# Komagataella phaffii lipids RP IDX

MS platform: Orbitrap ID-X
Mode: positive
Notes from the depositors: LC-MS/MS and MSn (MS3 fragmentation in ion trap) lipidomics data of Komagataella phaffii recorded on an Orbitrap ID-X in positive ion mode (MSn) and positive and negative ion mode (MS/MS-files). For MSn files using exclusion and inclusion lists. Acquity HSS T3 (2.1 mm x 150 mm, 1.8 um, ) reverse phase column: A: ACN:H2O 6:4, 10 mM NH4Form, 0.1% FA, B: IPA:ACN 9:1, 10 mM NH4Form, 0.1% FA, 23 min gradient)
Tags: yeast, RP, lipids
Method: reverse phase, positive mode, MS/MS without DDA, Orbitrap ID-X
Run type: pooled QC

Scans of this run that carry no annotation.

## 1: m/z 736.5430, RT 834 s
102.8653, 40%
103.9704, 38%
147.0966, 74%
147.1090, 100%
160.9871, 57%
186.9551, 69%
202.0777, 23%
244.0901, 74%
285.8831, 73%
336.3721, 70%

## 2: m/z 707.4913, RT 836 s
90.0527, 8%
156.0480, 8%
391.4380, 12%
495.2674, 70%
545.3462, 9%
551.3305, 100%
607.3933, 64%

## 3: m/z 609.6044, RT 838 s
239.0956, 30%
281.2953, 65%
282.2798, 92%
299.0632, 30%
299.3065, 100%
309.3266, 81%
310.3112, 87%
327.3376, 90%
355.0710, 75%
565.5699, 44%

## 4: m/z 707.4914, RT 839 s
93.0533, 7%
133.0283, 8%
147.0997, 10%
191.1803, 9%
206.2037, 7%
495.2757, 69%
551.3389, 100%
607.4019, 73%
663.4600, 11%
694.2612, 9%

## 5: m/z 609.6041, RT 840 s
355.0703, 11%
565.5682, 100%
609.6046, 6%

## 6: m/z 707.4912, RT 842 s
129.8286, 10%
159.0053, 9%
260.1098, 9%
495.2744, 66%
551.3383, 100%
607.4022, 74%
663.4655, 14%

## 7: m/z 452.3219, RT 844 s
145.1220, 40%
163.1331, 29%
217.1065, 20%
239.1497, 40%
255.1593, 12%
273.1703, 30%
317.1968, 100%
365.0296, 13%
435.2976, 62%
452.3221, 29%

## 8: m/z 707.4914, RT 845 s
88.0570, 9%
147.1054, 9%
251.2915, 9%
466.0010, 8%
495.2684, 84%
551.3313, 100%
576.4688, 10%
607.3934, 81%
663.4493, 16%

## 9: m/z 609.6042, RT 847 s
355.0713, 12%
565.5687, 100%
609.6067, 6%

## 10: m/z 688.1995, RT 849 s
91.0570, 21%
239.0951, 26%
241.0926, 24%
357.0691, 36%
359.0290, 33%
360.0298, 40%
361.0273, 100%
362.0278, 46%
363.0256, 45%
431.0885, 22%

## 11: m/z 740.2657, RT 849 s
89.9290, 43%
151.8254, 74%
192.9884, 95%
202.0777, 22%
253.8271, 88%
347.4234, 94%
486.3645, 94%
723.6929, 100%

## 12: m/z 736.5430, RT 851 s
147.0992, 90%
147.1123, 100%
202.0777, 22%
212.1116, 71%
736.5358, 85%

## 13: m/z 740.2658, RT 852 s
140.9685, 62%
147.1045, 100%
147.1173, 71%
202.0777, 21%
221.1279, 73%
227.8163, 82%

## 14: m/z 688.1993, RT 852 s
91.0570, 22%
239.0951, 26%
241.0930, 20%
357.0692, 36%
359.0292, 25%
360.0299, 35%
361.0274, 100%
362.0278, 45%
363.0259, 40%
431.0878, 20%

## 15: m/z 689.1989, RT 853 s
227.0403, 30%
241.0933, 35%
357.0695, 41%
358.0686, 33%
360.0286, 41%
361.0273, 100%
362.0277, 98%
363.0244, 73%
364.0262, 32%
432.0860, 30%

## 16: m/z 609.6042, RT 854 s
355.0706, 8%
565.5684, 100%
609.6000, 5%

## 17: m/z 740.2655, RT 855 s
115.8942, 43%
147.1033, 100%
202.0777, 19%
287.9430, 62%
303.6807, 57%
327.7468, 65%

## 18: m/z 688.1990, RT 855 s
147.1095, 22%
167.0566, 28%
239.0945, 21%
241.0938, 27%
301.0599, 23%
357.0693, 37%
360.0295, 51%
361.0271, 100%
362.0277, 44%
363.0253, 38%

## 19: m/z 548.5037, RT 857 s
149.0595, 12%
167.0702, 14%
419.3538, 100%
419.4189, 3%
475.4165, 88%

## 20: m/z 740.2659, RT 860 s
153.0479, 61%
202.0777, 23%
216.9236, 64%
283.9108, 67%
309.2760, 100%
611.5941, 65%

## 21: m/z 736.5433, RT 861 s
99.0185, 30%
147.0975, 86%
147.1098, 100%
197.2160, 50%
202.0777, 17%
363.0138, 60%
398.9156, 56%
680.8093, 57%

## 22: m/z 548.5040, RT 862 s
147.1055, 3%
149.0596, 10%
167.0704, 19%
419.3536, 100%
419.4177, 4%
475.4163, 87%
548.5051, 3%

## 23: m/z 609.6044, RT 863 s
355.0695, 6%
565.5680, 100%
609.6047, 7%

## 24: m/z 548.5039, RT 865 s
147.0982, 4%
147.1112, 4%
149.0597, 10%
167.0702, 22%
419.3532, 100%
475.4161, 97%

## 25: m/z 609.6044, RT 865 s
355.0715, 5%
565.5687, 100%
609.6050, 6%

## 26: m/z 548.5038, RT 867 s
107.0489, 3%
149.0596, 10%
167.0702, 21%
419.3541, 100%
475.4172, 96%

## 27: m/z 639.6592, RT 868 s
337.2746, 21%
338.2778, 29%
339.2895, 13%
340.2945, 13%
341.3054, 27%
342.3089, 32%
565.5686, 16%
566.5712, 54%
604.5399, 100%
639.6590, 23%

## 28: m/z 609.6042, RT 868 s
355.0709, 5%
565.5687, 100%
609.6058, 6%

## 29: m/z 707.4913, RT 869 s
134.9281, 66%
147.1017, 100%
147.1145, 80%
238.7479, 68%
316.7497, 66%
354.1868, 59%
421.1399, 73%
430.1552, 63%
495.2679, 96%
531.0967, 65%

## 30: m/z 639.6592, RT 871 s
105.0700, 7%
147.1055, 8%
337.2744, 17%
338.2788, 21%
341.3065, 25%
342.3092, 23%
565.5685, 22%
566.5709, 100%
604.5394, 64%
639.6600, 45%

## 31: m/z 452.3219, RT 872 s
145.1223, 31%
147.0955, 13%
147.1089, 16%
163.1335, 25%
217.1071, 19%
239.1491, 36%
273.1677, 21%
317.1971, 100%
435.2966, 70%
452.3221, 44%

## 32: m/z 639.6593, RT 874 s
98.1162, 5%
147.0989, 6%
245.0616, 6%
342.3086, 9%
565.5673, 19%
566.5724, 100%
604.5399, 29%
639.6618, 32%

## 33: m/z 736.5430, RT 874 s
94.9737, 41%
106.9707, 44%
120.0138, 47%
126.9051, 53%
147.0987, 68%
147.1122, 100%
201.2372, 73%
202.0777, 24%
287.0486, 79%

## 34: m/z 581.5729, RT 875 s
147.0934, 5%
147.1056, 9%
323.3806, 5%
537.5364, 100%
573.4465, 5%
581.5762, 8%

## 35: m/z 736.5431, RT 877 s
96.8813, 2%
140.0151, 3%
147.1027, 6%
202.0777, 1%
309.2509, 4%
470.3784, 4%
505.5791, 5%
736.5442, 100%

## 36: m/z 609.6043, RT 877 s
147.1041, 3%
355.0713, 7%
565.5688, 100%
609.6067, 5%

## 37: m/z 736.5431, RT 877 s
139.9809, 46%
147.1046, 100%
173.1894, 56%
202.0777, 23%
374.6734, 61%
534.8239, 70%

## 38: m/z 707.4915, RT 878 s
147.0960, 89%
147.1085, 100%
202.0807, 15%
341.8322, 46%

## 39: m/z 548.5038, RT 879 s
149.0594, 11%
167.0699, 14%
419.3541, 100%
475.4173, 94%

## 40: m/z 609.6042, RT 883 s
355.0687, 5%
565.5685, 100%
609.6042, 5%

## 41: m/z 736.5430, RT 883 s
92.9624, 50%
144.8453, 82%
202.0777, 30%
254.1441, 100%
264.1325, 97%

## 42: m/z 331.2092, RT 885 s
80.9475, 12%
97.1045, 7%
98.9837, 14%
107.8435, 8%
147.1034, 8%
147.1171, 8%
202.0777, 2%
331.2093, 100%

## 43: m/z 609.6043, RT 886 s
355.0722, 5%
565.5685, 100%
609.6064, 6%

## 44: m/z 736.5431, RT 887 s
147.0980, 71%
147.1101, 100%
202.0777, 18%
728.1685, 62%

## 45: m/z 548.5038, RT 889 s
78.0226, 3%
147.1004, 5%
147.1133, 4%
149.0594, 10%
167.0701, 15%
227.1876, 3%
419.3537, 100%
475.4166, 93%

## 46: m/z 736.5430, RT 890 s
110.0753, 47%
121.0968, 46%
134.1785, 51%
147.0908, 58%
147.1034, 71%
199.1036, 80%
304.1807, 72%
308.9457, 82%
339.8563, 85%
622.2948, 100%

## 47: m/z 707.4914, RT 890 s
147.0986, 90%
147.1115, 100%
202.0808, 13%
221.9067, 50%
233.0046, 39%
249.9630, 38%
343.1669, 48%
363.2972, 46%
607.3960, 47%
697.1885, 45%

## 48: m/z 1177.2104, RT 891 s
819.0065, 6%
878.9850, 7%
893.0195, 9%
967.0331, 47%
1041.0352, 7%
1054.1074, 9%
1055.1029, 100%
1071.1333, 16%
1073.1246, 6%
1143.1818, 8%

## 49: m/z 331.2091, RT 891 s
80.9474, 14%
116.0317, 7%
202.0777, 2%
236.2967, 7%
331.2101, 100%

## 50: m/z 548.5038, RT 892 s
149.0596, 9%
167.0701, 15%
419.3542, 100%
419.4194, 4%
475.4169, 83%
548.5071, 4%

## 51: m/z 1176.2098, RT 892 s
147.1012, 11%
147.1131, 9%
239.0951, 7%
659.8044, 6%
892.0178, 7%
965.0292, 15%
966.0325, 51%
1053.1235, 7%
1054.1041, 100%
1070.1368, 25%

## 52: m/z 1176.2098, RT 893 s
116.9149, 5%
147.1010, 13%
147.1135, 11%
182.8716, 6%
289.1808, 6%
966.0292, 10%
967.0291, 54%
1055.1021, 100%
1071.1403, 16%

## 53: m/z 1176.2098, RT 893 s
138.1797, 5%
142.0918, 5%
147.1042, 7%
243.0107, 6%
259.0240, 5%
965.0367, 49%
1053.1039, 100%
1069.1349, 20%
1071.1029, 7%

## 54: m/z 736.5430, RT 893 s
147.0945, 50%
147.1071, 100%
202.0777, 18%
517.0010, 61%
711.9458, 58%

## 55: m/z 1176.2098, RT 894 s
202.0777, 3%
696.5747, 11%
967.0420, 21%
968.0334, 49%
986.0428, 12%
1055.0907, 18%
1056.0995, 100%
1072.1329, 14%

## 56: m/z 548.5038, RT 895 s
147.0953, 4%
147.1089, 5%
149.0602, 10%
167.0701, 20%
419.3534, 100%
419.4173, 3%
475.4161, 86%

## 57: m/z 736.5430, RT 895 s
87.0302, 23%
147.0982, 72%
147.1106, 100%
202.0777, 18%
329.9899, 64%
401.2995, 59%

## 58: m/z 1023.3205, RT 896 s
147.0941, 61%
147.1065, 100%
202.0777, 15%
469.3379, 54%
580.1052, 57%

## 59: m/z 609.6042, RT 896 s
147.0978, 4%
147.1099, 4%
355.0712, 3%
497.1360, 3%
565.5682, 100%
609.6037, 7%

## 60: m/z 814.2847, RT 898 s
129.0738, 58%
147.0974, 86%
234.9109, 88%
299.2142, 75%
321.0145, 76%
331.7701, 71%
354.6643, 83%
380.3857, 100%
532.2375, 89%
544.2764, 87%
